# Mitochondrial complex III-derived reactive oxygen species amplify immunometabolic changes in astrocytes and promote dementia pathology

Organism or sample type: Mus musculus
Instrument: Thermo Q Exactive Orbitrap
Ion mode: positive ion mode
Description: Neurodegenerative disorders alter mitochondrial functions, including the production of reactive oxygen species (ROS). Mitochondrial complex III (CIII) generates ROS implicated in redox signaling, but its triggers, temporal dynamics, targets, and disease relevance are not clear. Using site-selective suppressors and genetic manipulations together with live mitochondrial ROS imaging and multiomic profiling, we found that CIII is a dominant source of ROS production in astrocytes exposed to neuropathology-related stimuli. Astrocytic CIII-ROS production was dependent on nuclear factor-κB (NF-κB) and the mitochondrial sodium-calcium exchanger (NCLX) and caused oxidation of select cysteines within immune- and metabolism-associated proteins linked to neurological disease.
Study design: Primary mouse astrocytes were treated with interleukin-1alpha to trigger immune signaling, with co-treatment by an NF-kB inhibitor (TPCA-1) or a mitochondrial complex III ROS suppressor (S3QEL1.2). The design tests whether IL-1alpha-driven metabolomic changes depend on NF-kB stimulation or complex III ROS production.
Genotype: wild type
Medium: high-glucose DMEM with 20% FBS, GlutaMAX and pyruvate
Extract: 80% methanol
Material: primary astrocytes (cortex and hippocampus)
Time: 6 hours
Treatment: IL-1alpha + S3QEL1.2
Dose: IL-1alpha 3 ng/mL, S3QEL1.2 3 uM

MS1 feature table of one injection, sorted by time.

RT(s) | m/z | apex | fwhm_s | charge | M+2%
643 | 127.039 | 8.2e4 | 19 | - | -
643 | 198.965 | 8.0e4 | 18 | - | -
643 | 157.061 | 7.1e4 | 12 | - | -
643 | 124.897 | 6.5e4 | 8 | - | -
643 | 198.097 | 6.5e4 | 11 | - | -
643 | 158.096 | 5.8e4 | 11 | - | -
643 | 134.081 | 4.9e4 | 7 | - | -
643 | 126.895 | 4.8e4 | 7 | - | -
643 | 737.612 | 4.7e4 | 5 | - | -
644 | 98.071 | 3.1e5 | 5 | - | -
644 | 87.055 | 1.6e5 | 10 | - | -
644 | 116.034 | 1.5e5 | 10 | - | -
644 | 168.043 | 1.5e5 | 10 | - | -
644 | 371.550 | 6.4e4 | 7 | - | -
644 | 258.117 | 5.8e4 | 12 | - | -
644 | 181.162 | 5.3e4 | 6 | - | -
644 | 524.057 | 4.4e4 | 8 | - | -
645 | 102.128 | 1.6e5 | 26 | - | -
645 | 146.980 | 1.3e5 | 23 | - | -
645 | 201.054 | 1.2e5 | 8 | - | -
645 | 80.948 | 1.2e5 | 13 | - | -
645 | 200.962 | 7.7e4 | 8 | - | -
645 | 325.112 | 7.0e4 | 8 | - | -
645 | 164.070 | 5.7e4 | 5 | - | -
645 | 145.049 | 4.9e4 | 10 | - | -
645 | 208.064 | 4.7e4 | 8 | - | -
645 | 156.102 | 4.5e4 | 11 | - | -
647 | 675.101 | 2.6e5 | 8 | 2 | -
647 | 542.068 | 1.7e5 | 10 | - | -
647 | 288.105 | 1.6e5 | 12 | - | -
647 | 708.077 | 1.2e5 | 18 | - | -
647 | 184.030 | 9.5e4 | 19 | - | -
647 | 111.092 | 6.5e4 | 13 | - | -
647 | 122.027 | 6.2e4 | 16 | - | -
647 | 145.061 | 5.7e4 | 14 | - | -
647 | 119.058 | 5.5e4 | 11 | - | -
647 | 116.143 | 4.8e4 | 20 | - | -
647 | 192.111 | 3.9e4 | 6 | - | -
648 | 360.149 | 3.1e5 | 13 | - | -
648 | 155.042 | 2.9e5 | 11 | - | -
648 | 239.139 | 2.9e5 | 20 | - | -
648 | 146.045 | 2.2e5 | 10 | - | -
648 | 73.789 | 1.8e5 | 10 | - | -
648 | 413.102 | 1.5e5 | 10 | - | -
648 | 289.048 | 1.2e5 | 14 | - | -
648 | 73.788 | 6.9e4 | 11 | - | -
648 | 172.096 | 6.2e4 | 13 | - | -
648 | 172.060 | 5.9e4 | 11 | - | -
648 | 118.090 | 5.9e4 | 10 | - | -
648 | 175.012 | 5.9e4 | 5 | - | -
648 | 198.088 | 5.7e4 | 6 | - | -
648 | 332.095 | 4.4e4 | 6 | - | -
649 | 320.090 | 3.7e5 | 10 | - | -
649 | 249.095 | 2.7e5 | 10 | - | -
649 | 199.056 | 2.4e5 | 8 | - | -
649 | 451.074 | 2.2e5 | 8 | 2 | -
649 | 204.134 | 1.6e5 | 18 | - | -
649 | 320.036 | 1.5e5 | 8 | - | -
649 | 210.087 | 1.3e5 | 13 | - | -
649 | 156.071 | 1.2e5 | 7 | - | -
649 | 273.108 | 1.0e5 | 18 | - | -
649 | 901.152 | 1.0e5 | 8 | - | -
649 | 390.050 | 9.8e4 | 7 | - | -
649 | 214.067 | 9.0e4 | 7 | - | -
649 | 228.111 | 8.8e4 | 10 | - | -
649 | 139.050 | 8.7e4 | 32 | - | -
649 | 298.053 | 8.5e4 | 8 | - | -
649 | 180.061 | 8.3e4 | 11 | - | -
649 | 265.069 | 7.0e4 | 7 | - | -
649 | 219.047 | 5.9e4 | 5 | - | -
649 | 213.142 | 5.3e4 | 28 | - | -
649 | 125.107 | 4.6e4 | 22 | - | -
649 | 247.973 | 4.1e4 | 16 | - | -
650 | 254.019 | 4.1e5 | 14 | - | -
650 | 246.156 | 2.7e5 | 14 | - | -
650 | 188.066 | 2.5e5 | 14 | - | -
650 | 350.101 | 1.3e5 | 8 | - | -
650 | 244.078 | 1.2e5 | 13 | - | -
650 | 237.012 | 8.0e4 | 8 | - | -
650 | 220.063 | 7.9e4 | 11 | - | -
650 | 879.170 | 7.9e4 | 10 | - | -
650 | 202.107 | 5.1e4 | 8 | - | -
650 | 385.041 | 4.4e4 | 7 | - | -
650 | 168.066 | 3.8e4 | 26 | - | -
651 | 182.081 | 3.5e5 | 6 | - | -
651 | 170.092 | 2.9e5 | 17 | - | -
651 | 190.107 | 2.7e5 | 23 | - | -
651 | 150.058 | 1.9e5 | 10 | - | -
651 | 204.086 | 1.8e5 | 17 | - | -
651 | 137.046 | 1.7e5 | 13 | - | -
651 | 142.948 | 1.7e5 | 18 | - | -
651 | 199.001 | 1.5e5 | 4 | - | -
651 | 146.081 | 1.5e5 | 7 | - | -
651 | 161.128 | 1.4e5 | 8 | - | -
651 | 189.087 | 1.3e5 | 10 | - | -
651 | 143.081 | 1.3e5 | 8 | - | -
651 | 120.081 | 1.2e5 | 7 | - | -
651 | 288.118 | 1.1e5 | 10 | - | -
651 | 342.072 | 1.1e5 | 13 | - | -
651 | 138.055 | 1.0e5 | 18 | - | -
